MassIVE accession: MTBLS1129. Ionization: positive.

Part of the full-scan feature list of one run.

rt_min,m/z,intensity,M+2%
2.80,609.301,8.9e3,-
2.80,670.892,5.2e3,-
2.80,590.036,4.9e3,-
2.80,589.782,4.7e3,-
2.80,305.151,4.5e3,-
2.82,215.092,5.4e3,-
2.82,529.297,5.0e3,-
2.82,521.782,6.3e3,-
2.82,695.038,6.2e3,-
2.82,578.305,5.0e3,-
2.83,476.306,3.1e4,-
2.83,481.261,2.4e4,-
2.83,498.946,6.6e3,-
2.83,459.276,4.7e3,-
2.84,231.907,6.0e3,-
2.84,235.181,1.5e4,-
2.85,645.316,8.5e3,-
2.85,443.197,4.6e3,-
2.86,554.264,5.5e3,-
2.86,434.195,1.8e4,-
2.86,594.614,1.4e4,-
2.86,578.253,1.4e4,-
2.86,847.902,1.1e4,-
2.86,593.260,4.4e3,-
2.87,433.941,1.9e4,-
2.87,469.751,1.6e4,-
2.87,469.501,1.5e4,-
2.87,501.604,9.1e3,-
2.87,625.667,5.5e3,-
2.87,393.954,1.3e4,-
2.87,402.686,9.1e3,-
2.87,785.391,6.3e3,-
2.87,536.582,5.4e3,-
2.87,552.784,5.1e3,-
2.87,540.282,5.0e3,-
2.88,360.187,9.5e3,-
2.88,402.939,6.9e3,-
2.88,474.908,6.4e3,-
2.88,558.313,5.6e3,-
2.88,236.999,5.0e3,-
2.88,768.847,4.4e3,-
2.89,452.278,8.5e3,-
2.89,261.038,7.6e3,-
2.89,637.865,5.5e3,-
2.89,577.551,1.0e4,-
2.89,577.801,8.4e3,-
2.89,588.953,5.4e3,-
2.89,231.904,5.4e3,-
2.90,681.382,1.0e4,-
2.90,703.368,4.4e3,-
2.90,462.742,1.7e4,-
2.90,445.005,6.3e3,-
2.90,445.258,6.2e3,-
2.90,273.951,5.7e3,-
2.91,520.334,2.2e4,-
2.91,525.286,1.5e4,-
2.91,272.936,7.7e3,-
2.91,321.479,6.1e3,-
2.92,572.814,1.6e4,-
2.93,471.258,8.2e3,-
2.93,394.857,7.5e3,-
2.93,471.009,7.5e3,-
2.93,583.800,6.9e3,-
2.93,591.791,6.1e3,-
2.93,394.864,6.5e3,-
2.93,389.199,6.5e3,-
2.93,604.310,5.8e3,-
2.93,304.211,4.8e3,-
2.93,421.969,4.7e3,-
2.94,506.759,5.0e3,-
2.95,400.242,1.0e4,-
2.95,610.842,6.3e3,-
2.95,448.879,5.9e3,-
2.95,231.904,5.4e3,-
2.95,618.814,5.2e3,-
2.95,514.804,4.8e3,-
2.95,448.210,1.8e4,-
2.95,412.878,1.0e4,-
2.95,257.975,5.2e3,-
2.96,571.331,9.3e3,-
2.97,606.846,1.1e4,-
2.97,564.359,1.7e4,-
2.97,569.313,9.7e3,-
2.98,276.126,2.5e4,-
2.99,459.230,2.6e4,-
2.99,459.480,2.6e4,-
2.99,612.312,1.3e4,-
2.99,611.969,1.1e4,-
2.99,441.294,8.1e3,-
2.99,459.983,6.2e3,-
2.99,468.967,4.5e3,-
3.00,437.254,9.3e3,-
3.00,436.751,8.4e3,-
3.00,183.185,6.3e3,-
3.01,616.662,5.8e3,-
3.01,783.360,9.3e3,-
3.01,331.090,7.6e3,-
3.01,556.325,6.0e3,-
3.02,316.054,2.2e4,-
3.02,198.939,1.9e4,-
